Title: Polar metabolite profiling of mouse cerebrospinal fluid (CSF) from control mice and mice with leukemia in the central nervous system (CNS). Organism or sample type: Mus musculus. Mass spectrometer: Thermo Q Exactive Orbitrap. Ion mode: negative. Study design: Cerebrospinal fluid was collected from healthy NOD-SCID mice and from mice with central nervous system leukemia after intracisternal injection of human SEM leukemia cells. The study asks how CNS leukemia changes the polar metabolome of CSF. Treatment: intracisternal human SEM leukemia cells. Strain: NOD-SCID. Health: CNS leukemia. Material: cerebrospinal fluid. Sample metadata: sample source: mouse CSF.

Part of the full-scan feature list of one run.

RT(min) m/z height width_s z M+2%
19.77 362.994 2.0e6 4 1 94
19.77 426.938 1.9e6 3 1 12
19.77 275.013 1.5e6 4 1 -
19.77 416.948 5.1e5 4 - -
19.77 259.985 4.0e5 3 - -
19.86 75.009 1.8e6 16 - -
19.86 120.067 1.1e6 18 - -
19.86 80.965 8.8e5 141 - -
19.88 109.041 8.1e5 11 - -
20.13 127.004 5.5e5 7 - -
20.18 100.986 1.2e6 8 - -
20.18 395.969 9.9e5 8 - -
20.24 128.035 1.9e6 7 - -
20.24 120.067 1.2e6 10 - -
20.24 116.929 6.0e5 75 - -
20.24 95.980 5.3e5 43 - -
20.29 147.030 2.2e6 36 - -
20.32 100.986 9.7e5 10 - -
20.40 120.067 1.1e6 10 - -
20.43 127.004 5.5e5 34 - -
20.46 75.009 1.8e6 52 - -
20.46 94.993 1.1e6 134 - -
20.46 80.965 9.0e5 38 - -
20.46 98.967 6.0e5 159 - -
20.46 101.024 5.5e5 28 - -
20.51 100.986 9.9e5 21 - -
20.62 88.004 7.8e5 49 - -
20.62 426.938 7.2e5 3 - -
20.62 116.929 5.7e5 10 - -
20.65 120.067 1.2e6 11 - -
20.79 120.067 1.1e6 11 - -
20.92 127.004 5.4e5 10 - -
